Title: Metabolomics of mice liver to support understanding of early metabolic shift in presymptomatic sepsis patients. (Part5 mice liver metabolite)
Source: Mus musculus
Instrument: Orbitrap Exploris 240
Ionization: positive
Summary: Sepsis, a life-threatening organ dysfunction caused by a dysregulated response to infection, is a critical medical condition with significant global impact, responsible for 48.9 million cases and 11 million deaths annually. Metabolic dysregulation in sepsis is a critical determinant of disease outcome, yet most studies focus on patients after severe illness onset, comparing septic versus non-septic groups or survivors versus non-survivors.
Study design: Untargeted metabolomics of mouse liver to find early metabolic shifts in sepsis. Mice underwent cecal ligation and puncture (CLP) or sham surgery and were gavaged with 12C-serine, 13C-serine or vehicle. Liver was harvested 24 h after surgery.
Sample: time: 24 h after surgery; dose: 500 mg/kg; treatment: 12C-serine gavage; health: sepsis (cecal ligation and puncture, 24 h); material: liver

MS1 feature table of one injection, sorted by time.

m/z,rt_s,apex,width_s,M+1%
193.082,69,1.4e5,3,-
175.144,70,1.2e6,3,-
290.100,70,3.0e5,3,-
216.063,70,2.7e5,3,-
73.969,70,2.7e5,5,-
219.153,70,1.7e5,5,-
291.166,70,1.7e5,3,-
189.980,70,3.6e5,3,-
248.161,70,2.7e5,4,-
101.071,71,6.7e5,4,-
560.079,71,6.1e5,7,18
185.032,71,4.2e5,3,-
170.058,71,4.0e5,3,-
169.058,71,3.8e5,3,-
247.001,71,3.3e5,3,-
326.108,71,2.8e5,3,-
148.074,71,1.9e5,3,-
290.087,71,1.8e5,3,-
115.039,71,1.8e5,3,-
250.122,71,1.7e5,5,-
227.114,72,1.1e6,3,-
194.058,72,1.0e6,3,-
179.055,72,2.4e5,3,-
172.992,72,1.3e5,14,-
117.959,72,1.3e6,5,-
121.099,72,2.5e5,3,-
177.087,72,2.4e5,3,-
332.193,72,1.6e5,3,-
247.058,72,1.3e5,3,-
221.077,72,1.3e5,4,-
102.055,73,1.4e6,4,4
280.092,73,8.9e5,3,-
296.066,73,7.2e5,3,-
140.143,73,4.1e5,3,-
116.071,73,3.5e5,4,-
176.116,73,2.8e5,3,-
178.107,73,2.5e5,3,-
132.065,73,2.5e5,3,-
158.092,73,2.1e5,3,-
257.124,73,2.0e5,4,-
204.098,73,1.9e5,3,-
76.076,73,1.5e5,3,-
135.081,73,1.3e5,3,-
152.032,73,1.3e5,4,-
276.155,74,6.5e5,5,11
284.107,74,6.2e5,2,-
154.134,74,6.0e5,3,-
280.995,74,5.8e5,3,-
153.092,74,5.6e5,3,-
145.050,74,5.5e5,3,-
85.028,74,5.0e5,4,-
284.053,74,5.0e5,3,-
163.060,74,4.5e5,5,-
261.119,74,4.3e5,3,-
294.148,74,3.5e5,3,-
247.985,74,2.7e5,3,-
217.082,74,2.4e5,3,-
127.039,74,1.9e5,7,-
106.086,74,1.9e5,3,-
162.076,74,1.7e5,4,-
97.028,74,1.5e5,4,-
382.043,74,1.5e5,3,-
277.140,74,1.4e5,3,-
180.621,74,1.4e5,3,-
302.064,74,1.3e5,7,-
234.108,74,1.0e6,3,8
232.140,74,9.6e5,3,-
207.098,74,2.6e5,6,-
219.027,75,1.3e6,5,6
160.097,75,9.3e5,3,-
383.116,75,7.8e5,3,15
262.151,75,7.4e5,3,-
175.058,75,3.1e5,3,-
162.112,75,3.0e5,2,-
90.091,76,1.5e5,4,-
249.072,76,1.4e5,3,-
207.207,76,3.9e5,2,-
257.248,76,1.3e5,224,-
73.969,77,3.8e5,19,-
205.082,77,1.6e5,3,-
244.093,77,1.5e5,3,-
119.084,78,4.3e5,3,-
140.068,78,1.4e5,3,-
289.162,78,1.2e5,5,-
166.053,78,7.4e5,3,-
159.076,78,5.1e5,3,-
176.103,78,5.0e5,3,-
175.083,78,1.6e5,3,-
210.097,78,1.5e5,4,-
249.037,78,1.3e5,5,-
146.081,79,4.1e5,3,-
262.103,79,3.1e5,4,-
233.063,79,2.3e5,5,-
189.016,79,1.8e5,3,-
148.097,79,1.3e5,3,-
168.087,80,6.7e5,3,-
120.102,80,5.9e5,9,7
150.076,80,2.3e5,3,-
259.086,80,1.7e5,3,-
133.050,80,1.5e5,4,-
